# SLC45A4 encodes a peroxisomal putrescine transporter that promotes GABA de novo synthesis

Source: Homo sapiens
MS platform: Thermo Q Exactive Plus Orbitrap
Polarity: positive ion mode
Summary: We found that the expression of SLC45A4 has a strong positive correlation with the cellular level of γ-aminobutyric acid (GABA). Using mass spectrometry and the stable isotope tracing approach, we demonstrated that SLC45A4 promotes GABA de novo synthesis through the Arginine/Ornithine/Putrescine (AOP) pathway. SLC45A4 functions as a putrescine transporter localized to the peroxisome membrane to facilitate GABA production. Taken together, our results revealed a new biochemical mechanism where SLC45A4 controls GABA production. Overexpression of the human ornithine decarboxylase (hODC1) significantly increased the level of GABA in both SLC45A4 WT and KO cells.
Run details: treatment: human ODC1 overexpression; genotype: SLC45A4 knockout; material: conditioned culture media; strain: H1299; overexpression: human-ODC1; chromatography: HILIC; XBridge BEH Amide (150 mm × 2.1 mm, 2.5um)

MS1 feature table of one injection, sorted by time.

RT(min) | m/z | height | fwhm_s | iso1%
9.44 | 146.093 | 5.8e4 | 67 | -
9.44 | 178.073 | 5.0e4 | 20 | -
9.44 | 84.056 | 7.0e4 | 634 | -
9.44 | 108.056 | 5.8e4 | 126 | -
9.44 | 247.227 | 5.1e4 | 209 | -
9.45 | 298.150 | 6.1e4 | 37 | -
9.45 | 366.140 | 5.8e4 | 117 | -
9.45 | 181.134 | 5.3e4 | 99 | -
9.45 | 123.085 | 4.9e4 | 35 | -
9.45 | 266.175 | 4.5e4 | 10 | -
9.46 | 226.034 | 7.4e4 | 19 | -
9.46 | 481.318 | 5.5e4 | 10 | -
9.46 | 271.079 | 5.7e4 | 14 | -
9.46 | 244.264 | 5.7e4 | 393 | -
9.46 | 338.108 | 5.5e4 | 46 | -
9.46 | 114.067 | 4.7e4 | 147 | -
9.47 | 284.134 | 5.1e4 | 14 | -
9.47 | 584.357 | 4.8e4 | 25 | -
9.47 | 327.142 | 1.5e5 | 12 | -
9.47 | 129.077 | 1.4e5 | 181 | -
9.47 | 215.053 | 5.0e4 | 6 | -
9.48 | 201.037 | 5.9e4 | 6 | -
9.48 | 370.244 | 4.5e4 | 14 | -
9.49 | 388.212 | 5.9e4 | 59 | -
9.49 | 139.087 | 5.0e4 | 73 | -
9.49 | 175.108 | 4.9e4 | 56 | -
9.49 | 259.116 | 4.5e4 | 14 | -
9.49 | 142.087 | 4.4e4 | 20 | -
9.49 | 264.846 | 1.1e5 | 5 | -
9.49 | 238.180 | 7.8e4 | 150 | -
9.49 | 245.063 | 5.9e4 | 9 | -
9.49 | 278.212 | 5.3e4 | 63 | -
9.49 | 280.175 | 4.5e4 | 8 | -
9.50 | 406.281 | 2.4e5 | 37 | -
9.50 | 117.103 | 2.2e5 | 242 | -
9.50 | 164.921 | 2.0e5 | 20 | -
9.50 | 200.128 | 1.8e5 | 216 | -
9.50 | 297.218 | 1.3e5 | 93 | -
9.50 | 179.118 | 6.1e4 | 102 | -
9.50 | 210.113 | 5.1e4 | 77 | -
9.50 | 298.053 | 4.9e4 | 7 | -
9.50 | 287.110 | 4.7e4 | 2 | -
9.50 | 249.073 | 1.4e5 | 20 | -
9.50 | 392.265 | 1.0e5 | 33 | -
9.50 | 101.060 | 5.0e4 | 181 | -
9.51 | 164.092 | 5.3e4 | 59 | -
9.51 | 384.795 | 5.1e4 | 2 | -
9.51 | 180.087 | 4.5e4 | 37 | -
9.52 | 250.058 | 1.1e5 | 10 | -
9.52 | 250.025 | 7.3e4 | 172 | -
9.52 | 206.068 | 6.9e4 | 621 | -
9.52 | 157.050 | 5.9e4 | 203 | -
9.52 | 113.054 | 4.6e4 | 58 | -
9.52 | 284.186 | 6.7e4 | 130 | -
9.52 | 154.123 | 4.9e4 | 24 | -
9.52 | 203.092 | 4.9e4 | 41 | -
9.52 | 213.160 | 4.8e4 | 69 | -
9.53 | 197.128 | 4.6e4 | 87 | -
9.53 | 302.197 | 5.0e4 | 116 | -
9.53 | 228.124 | 4.8e4 | 20 | -
9.53 | 131.057 | 4.4e4 | 33 | -
9.54 | 137.983 | 2.3e5 | 6 | -
9.54 | 222.149 | 5.5e4 | 199 | -
9.54 | 230.175 | 5.4e4 | 141 | -
9.54 | 182.082 | 4.5e4 | 25 | -
9.55 | 388.343 | 9.4e4 | 71 | -
9.55 | 240.108 | 7.3e4 | 19 | -
9.55 | 243.065 | 6.6e4 | 58 | -
9.55 | 256.264 | 5.4e4 | 39 | -
9.55 | 144.935 | 5.3e4 | 11 | -
9.55 | 112.076 | 4.6e4 | 27 | -
9.55 | 232.047 | 4.5e4 | 7 | -
9.55 | 252.977 | 1.4e5 | 5 | -
9.55 | 158.913 | 1.3e5 | 11 | -
9.55 | 206.139 | 1.2e5 | 781 | -
9.55 | 432.860 | 9.5e4 | 5 | -
9.55 | 237.160 | 8.7e4 | 11 | -
9.55 | 133.028 | 8.5e4 | 5 | -
9.55 | 437.815 | 8.1e4 | 5 | -
9.55 | 98.061 | 4.5e4 | 6 | -
9.55 | 184.097 | 4.5e4 | 15 | -
9.56 | 278.862 | 1.1e5 | 9 | -
9.56 | 277.974 | 5.9e4 | 8 | -
9.56 | 264.884 | 5.3e4 | 6 | -
9.56 | 244.227 | 5.0e4 | 17 | -
9.56 | 227.176 | 4.9e4 | 62 | -
9.56 | 183.052 | 1.6e5 | 35 | -
9.56 | 184.036 | 1.4e5 | 9 | -
9.56 | 195.114 | 1.2e5 | 643 | -
9.56 | 371.316 | 1.2e5 | 73 | -
9.56 | 382.838 | 1.1e5 | 8 | -
9.56 | 399.250 | 9.9e4 | 39 | -
9.56 | 344.158 | 9.2e4 | 71 | -
9.56 | 240.906 | 8.9e4 | 8 | -
9.56 | 259.154 | 8.8e4 | 98 | -
9.56 | 419.316 | 8.2e4 | 42 | -
9.56 | 226.144 | 7.3e4 | 612 | -
9.56 | 158.056 | 6.6e4 | 28 | -
9.56 | 167.107 | 4.9e4 | 51 | -
9.56 | 185.081 | 4.7e4 | 40 | -
9.56 | 293.098 | 4.4e4 | 3 | -
9.57 | 276.196 | 6.7e4 | 13 | -
9.57 | 155.118 | 6.2e4 | 389 | -
9.57 | 442.771 | 5.4e4 | 4 | -
9.57 | 198.063 | 5.2e4 | 14 | -
9.57 | 183.077 | 5.1e4 | 52 | -
9.57 | 199.047 | 4.4e4 | 12 | -
9.58 | 210.098 | 5.0e4 | 45 | -
9.58 | 196.097 | 7.7e4 | 33 | -
9.58 | 240.132 | 5.1e4 | 44 | -
9.59 | 442.148 | 7.0e4 | 7 | -
9.59 | 264.145 | 4.7e4 | 115 | -
9.59 | 126.067 | 6.6e4 | 71 | -
9.60 | 140.046 | 1.2e5 | 35 | -
9.61 | 160.097 | 5.1e4 | 146 | -
9.61 | 127.062 | 4.4e4 | 32 | -
9.61 | 302.269 | 5.3e4 | 27 | -
9.62 | 276.119 | 1.3e5 | 7 | -
9.62 | 138.030 | 8.0e4 | 45 | -
9.62 | 208.118 | 4.5e4 | 67 | -
9.62 | 206.103 | 5.5e4 | 42 | -
9.62 | 198.186 | 5.4e4 | 106 | -
9.63 | 407.284 | 5.2e4 | 18 | -
9.63 | 326.197 | 4.6e4 | 16 | -
9.63 | 384.796 | 4.6e4 | 8 | -
9.63 | 205.083 | 4.5e4 | 3 | -
9.64 | 222.063 | 1.2e5 | 25 | -
9.64 | 203.068 | 2.2e5 | 82 | -
9.64 | 167.118 | 6.2e4 | 389 | -
9.64 | 287.110 | 4.4e4 | 8 | -
9.67 | 201.037 | 5.2e4 | 11 | -
9.68 | 198.113 | 5.7e4 | 102 | -
9.69 | 151.087 | 4.8e4 | 31 | -
9.70 | 188.092 | 5.2e4 | 89 | -
9.70 | 271.079 | 5.0e4 | 61 | -
9.71 | 170.137 | 7.0e4 | 543 | -
9.72 | 182.068 | 1.2e5 | 566 | -
9.72 | 284.870 | 6.9e4 | 25 | -
9.72 | 160.062 | 6.0e4 | 212 | -
9.72 | 123.085 | 5.2e4 | 98 | -
9.73 | 132.077 | 7.5e4 | 58 | -
9.74 | 203.151 | 8.6e4 | 21 | -
9.74 | 143.082 | 5.4e4 | 102 | -
9.74 | 280.175 | 4.6e4 | 11 | -
9.74 | 274.960 | 5.1e4 | 24 | -
9.74 | 244.228 | 4.5e4 | 20 | -
9.75 | 174.149 | 5.3e4 | 224 | -
9.76 | 164.079 | 6.3e4 | 375 | -
9.76 | 178.073 | 4.4e4 | 10 | -
9.76 | 385.210 | 5.0e4 | 47 | -
9.77 | 370.244 | 4.6e4 | 57 | -
9.77 | 385.091 | 9.2e4 | 201 | -
9.78 | 209.171 | 6.0e4 | 15 | -
9.79 | 85.040 | 5.3e4 | 99 | -
9.79 | 244.094 | 1.8e5 | 227 | -
9.79 | 233.079 | 1.1e5 | 348 | -
9.79 | 481.318 | 4.9e4 | 14 | -
9.79 | 270.280 | 4.6e4 | 33 | -
9.79 | 259.105 | 4.5e4 | 64 | -
9.80 | 200.969 | 5.7e4 | 68 | -
9.80 | 186.953 | 5.0e4 | 57 | -
9.81 | 252.171 | 4.7e4 | 23 | -
9.82 | 256.155 | 5.8e4 | 105 | -
9.82 | 564.360 | 4.5e4 | 16 | -
9.83 | 259.116 | 4.4e4 | 38 | -
9.86 | 338.108 | 5.4e4 | 66 | -
9.90 | 365.136 | 2.4e5 | 343 | 23
9.91 | 185.165 | 4.9e4 | 94 | -
9.99 | 337.105 | 2.5e5 | 342 | -
9.99 | 299.111 | 1.5e5 | 193 | -
9.99 | 203.934 | 1.0e5 | 67 | -
9.99 | 264.061 | 8.9e4 | 86 | -
9.99 | 393.298 | 6.3e4 | 192 | -
9.99 | 75.101 | 4.4e4 | 27 | -
10.00 | 239.089 | 9.4e4 | 71 | -
10.01 | 82.053 | 4.6e4 | 10 | -
10.05 | 284.996 | 5.0e4 | 23 | -
10.07 | 243.027 | 5.2e4 | 28 | -
10.11 | 89.055 | 5.4e4 | 54 | -
10.14 | 263.014 | 1.8e5 | 29 | -
10.14 | 195.155 | 1.0e5 | 18 | -
10.17 | 107.967 | 6.8e4 | 217 | -
10.18 | 404.250 | 4.7e4 | 26 | -
10.19 | 247.034 | 9.1e4 | 96 | -
10.19 | 402.118 | 4.5e4 | 39 | -
10.21 | 296.101 | 5.4e4 | 205 | -
10.23 | 254.005 | 1.6e5 | 69 | -
10.23 | 481.318 | 4.6e4 | 25 | -
10.25 | 584.357 | 4.6e4 | 33 | -
10.31 | 233.005 | 4.8e4 | 49 | -
10.33 | 241.148 | 4.5e4 | 63 | -
10.34 | 414.270 | 4.4e4 | 8 | -
10.36 | 249.050 | 1.5e5 | 187 | -
10.36 | 230.989 | 1.1e5 | 67 | -
10.36 | 232.023 | 6.9e4 | 96 | -
10.40 | 182.978 | 2.0e5 | 348 | -
10.42 | 224.165 | 5.4e4 | 11 | -
10.52 | 134.967 | 1.1e5 | 231 | -
10.52 | 197.968 | 4.6e4 | 54 | -
10.55 | 269.016 | 1.4e5 | 68 | -
